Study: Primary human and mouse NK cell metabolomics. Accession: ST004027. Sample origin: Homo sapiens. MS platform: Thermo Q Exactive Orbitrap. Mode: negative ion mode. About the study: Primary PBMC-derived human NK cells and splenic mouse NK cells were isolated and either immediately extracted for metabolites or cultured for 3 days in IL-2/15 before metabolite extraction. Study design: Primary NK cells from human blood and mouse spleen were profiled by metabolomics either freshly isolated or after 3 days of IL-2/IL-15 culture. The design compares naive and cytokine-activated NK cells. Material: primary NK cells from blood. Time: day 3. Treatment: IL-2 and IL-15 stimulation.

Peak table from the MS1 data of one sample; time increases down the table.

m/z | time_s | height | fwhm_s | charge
185.963 | 326 | 8.9e3 | 26 | -
237.870 | 326 | 8.6e3 | 23 | -
360.886 | 326 | 7.9e3 | 16 | -
284.023 | 326 | 7.0e3 | 23 | -
206.045 | 329 | 1.4e5 | 42 | -
255.131 | 329 | 1.4e5 | 13 | -
188.938 | 329 | 7.6e4 | 36 | -
171.064 | 329 | 7.5e4 | 55 | -
377.140 | 329 | 7.1e4 | 39 | -
270.058 | 329 | 7.1e4 | 20 | -
355.096 | 329 | 7.0e4 | 36 | -
228.017 | 329 | 6.8e4 | 16 | -
312.010 | 329 | 6.6e4 | 33 | -
327.158 | 329 | 5.1e4 | 16 | -
116.065 | 329 | 4.9e4 | 13 | -
116.074 | 329 | 3.9e4 | 19 | -
220.935 | 329 | 3.5e4 | 39 | -
377.981 | 329 | 3.3e4 | 33 | -
298.912 | 329 | 2.8e4 | 36 | -
204.912 | 329 | 2.6e4 | 36 | -
108.019 | 329 | 2.5e4 | 20 | -
190.070 | 329 | 2.2e4 | 16 | -
152.021 | 329 | 2.1e4 | 13 | -
217.107 | 329 | 1.8e4 | 23 | -
174.953 | 329 | 1.7e4 | 65 | -
326.086 | 329 | 1.7e4 | 13 | -
209.089 | 329 | 1.7e4 | 33 | -
308.157 | 329 | 1.7e4 | 13 | -
116.077 | 329 | 1.5e4 | 75 | -
201.048 | 329 | 1.5e4 | 13 | -
89.041 | 329 | 1.5e4 | 75 | -
259.919 | 329 | 1.5e4 | 58 | -
367.137 | 329 | 1.4e4 | 16 | -
250.035 | 329 | 1.4e4 | 33 | -
134.971 | 329 | 1.3e4 | 29 | -
138.940 | 329 | 1.3e4 | 33 | -
118.039 | 329 | 1.2e4 | 72 | -
117.054 | 329 | 1.1e4 | 45 | -
236.123 | 329 | 1.0e4 | 33 | -
80.010 | 329 | 1.0e4 | 84 | -
260.927 | 329 | 9.8e3 | 26 | -
327.983 | 329 | 8.6e3 | 26 | -
380.860 | 329 | 8.3e3 | 20 | -
169.122 | 329 | 7.0e3 | 20 | -
215.046 | 332 | 9.0e4 | 36 | -
122.966 | 332 | 7.1e4 | 39 | -
116.066 | 332 | 6.0e4 | 16 | -
174.029 | 332 | 4.2e4 | 20 | -
166.045 | 332 | 3.5e4 | 52 | -
157.060 | 332 | 3.1e4 | 16 | -
144.065 | 332 | 2.9e4 | 23 | -
280.901 | 332 | 2.9e4 | 36 | -
117.067 | 332 | 2.2e4 | 16 | -
321.010 | 332 | 2.0e4 | 33 | -
125.899 | 332 | 1.7e4 | 33 | -
126.054 | 332 | 1.6e4 | 91 | -
206.948 | 332 | 1.5e4 | 33 | -
221.080 | 332 | 1.5e4 | 19 | -
461.060 | 332 | 1.5e4 | 29 | -
124.986 | 332 | 1.4e4 | 65 | -
114.956 | 332 | 1.2e4 | 36 | -
156.953 | 332 | 1.1e4 | 26 | -
146.986 | 332 | 9.8e3 | 29 | -
343.061 | 332 | 9.1e3 | 29 | -
331.265 | 332 | 8.9e3 | 23 | -
238.868 | 332 | 8.8e3 | 19 | -
78.957 | 332 | 8.3e3 | 16 | -
260.916 | 332 | 7.7e3 | 29 | -
220.081 | 336 | 4.2e4 | 20 | -
179.042 | 336 | 2.5e4 | 13 | -
196.060 | 336 | 2.4e4 | 16 | -
170.832 | 336 | 2.3e4 | 23 | -
290.028 | 336 | 2.1e4 | 39 | -
417.178 | 336 | 1.9e4 | 46 | -
194.938 | 336 | 1.6e4 | 33 | -
168.834 | 336 | 1.5e4 | 29 | -
171.039 | 336 | 1.5e4 | 13 | -
219.938 | 336 | 1.0e4 | 29 | -
164.034 | 336 | 8.2e3 | 29 | -
256.058 | 339 | 8.2e4 | 29 | -
125.095 | 339 | 1.7e4 | 52 | -
172.828 | 339 | 1.2e4 | 13 | -
116.958 | 339 | 1.2e4 | 68 | -
329.975 | 339 | 1.1e4 | 13 | -
358.878 | 339 | 9.2e3 | 26 | -
279.905 | 339 | 8.5e3 | 26 | -
251.100 | 342 | 1.5e5 | 13 | -
172.013 | 342 | 7.8e4 | 13 | -
325.142 | 342 | 5.3e4 | 13 | -
224.011 | 342 | 4.6e4 | 20 | -
174.010 | 342 | 2.9e4 | 20 | -
154.047 | 342 | 2.1e4 | 39 | -
325.983 | 342 | 2.0e4 | 13 | -
192.086 | 342 | 1.8e4 | 16 | -
231.040 | 342 | 1.5e4 | 36 | -
227.055 | 342 | 1.4e4 | 32 | -
226.010 | 342 | 1.4e4 | 26 | -
152.001 | 345 | 9.6e4 | 16 | -
258.055 | 345 | 2.5e4 | 33 | -
187.096 | 348 | 2.0e5 | 26 | 1
151.059 | 348 | 7.1e4 | 19 | -
132.028 | 348 | 4.6e4 | 19 | -
136.890 | 348 | 2.4e4 | 36 | -
357.090 | 348 | 1.5e4 | 16 | -
134.863 | 348 | 1.3e4 | 36 | -
149.044 | 352 | 9.0e4 | 20 | -
134.893 | 352 | 7.7e4 | 32 | -
168.076 | 352 | 7.3e4 | 13 | -
184.006 | 352 | 7.2e4 | 23 | -
339.094 | 352 | 6.8e4 | 16 | -
208.991 | 352 | 5.3e4 | 13 | -
260.006 | 352 | 4.0e4 | 19 | -
114.059 | 352 | 3.0e4 | 16 | -
217.081 | 352 | 2.7e4 | 16 | -
401.154 | 352 | 2.5e4 | 13 | -
282.083 | 352 | 2.0e4 | 16 | -
114.051 | 352 | 1.9e4 | 13 | -
146.964 | 352 | 1.8e4 | 33 | -
234.920 | 352 | 1.7e4 | 20 | -
288.907 | 352 | 1.6e4 | 26 | -
177.039 | 352 | 1.5e4 | 42 | -
246.056 | 355 | 2.1e5 | 20 | -
139.005 | 355 | 2.1e5 | 29 | -
140.070 | 355 | 1.9e5 | 49 | 1
194.904 | 355 | 1.7e5 | 68 | -
232.923 | 355 | 1.7e5 | 22 | -
208.933 | 355 | 1.4e5 | 20 | -
196.063 | 355 | 1.3e5 | 20 | -
300.038 | 355 | 9.2e4 | 36 | -
441.078 | 355 | 9.1e4 | 13 | -
449.110 | 355 | 8.0e4 | 19 | -
248.053 | 355 | 7.8e4 | 20 | -
181.062 | 355 | 7.1e4 | 16 | -
362.016 | 355 | 6.4e4 | 13 | -
356.073 | 355 | 6.4e4 | 13 | -
210.930 | 355 | 6.4e4 | 20 | -
192.050 | 355 | 6.2e4 | 16 | -
336.897 | 355 | 6.0e4 | 16 | -
93.033 | 355 | 5.6e4 | 75 | -
187.107 | 355 | 5.3e4 | 16 | -
286.910 | 355 | 4.0e4 | 26 | -
211.082 | 355 | 3.6e4 | 16 | -
406.900 | 355 | 3.6e4 | 19 | -
249.980 | 355 | 3.5e4 | 16 | -
451.107 | 355 | 3.5e4 | 13 | -
378.094 | 355 | 3.4e4 | 13 | -
195.904 | 355 | 3.3e4 | 62 | -
145.060 | 355 | 3.2e4 | 19 | -
383.997 | 355 | 2.8e4 | 16 | -
175.071 | 355 | 2.4e4 | 13 | -
156.076 | 355 | 2.3e4 | 13 | -
244.118 | 355 | 2.1e4 | 23 | -
303.118 | 355 | 2.1e4 | 16 | -
253.996 | 355 | 2.0e4 | 23 | -
308.294 | 355 | 1.9e4 | 68 | -
310.128 | 355 | 1.9e4 | 36 | -
491.986 | 355 | 1.8e4 | 23 | -
652.164 | 355 | 1.7e4 | 13 | -
184.107 | 355 | 1.6e4 | 98 | -
77.968 | 355 | 1.5e4 | 75 | -
172.096 | 355 | 1.5e4 | 52 | -
99.924 | 355 | 1.4e4 | 68 | -
186.076 | 355 | 1.4e4 | 52 | -
168.065 | 355 | 1.3e4 | 59 | -
194.117 | 355 | 1.1e4 | 39 | -
225.075 | 355 | 1.1e4 | 39 | -
245.102 | 355 | 1.1e4 | 16 | -
119.048 | 358 | 2.0e5 | 16 | -
252.086 | 358 | 1.5e5 | 16 | -
180.057 | 358 | 1.5e5 | 16 | -
180.073 | 358 | 1.2e5 | 16 | -
245.042 | 358 | 8.8e4 | 16 | -
427.083 | 358 | 7.9e4 | 19 | 1
120.065 | 358 | 7.7e4 | 16 | -
218.021 | 358 | 6.9e4 | 22 | -
180.075 | 358 | 6.6e4 | 19 | -
212.022 | 358 | 6.4e4 | 13 | -
421.077 | 358 | 6.3e4 | 16 | -
797.262 | 358 | 6.3e4 | 16 | -
608.158 | 358 | 5.8e4 | 16 | -
206.029 | 358 | 4.7e4 | 23 | -
545.172 | 358 | 3.9e4 | 13 | -
107.049 | 358 | 3.9e4 | 22 | -
616.189 | 358 | 3.8e4 | 16 | -
134.059 | 358 | 3.7e4 | 19 | -
214.071 | 358 | 3.6e4 | 19 | -
602.239 | 358 | 3.5e4 | 16 | -
236.022 | 358 | 3.2e4 | 16 | -
300.024 | 358 | 3.1e4 | 16 | -
173.956 | 358 | 3.1e4 | 65 | -
805.293 | 358 | 2.5e4 | 16 | -
272.882 | 358 | 2.5e4 | 58 | -
94.991 | 358 | 2.3e4 | 106 | -
331.089 | 358 | 2.2e4 | 16 | -
230.065 | 358 | 2.2e4 | 19 | -
630.140 | 358 | 2.2e4 | 13 | -
233.923 | 358 | 2.2e4 | 19 | -
136.075 | 358 | 2.2e4 | 16 | -
246.108 | 358 | 2.1e4 | 16 | -
396.023 | 358 | 2.1e4 | 190 | -
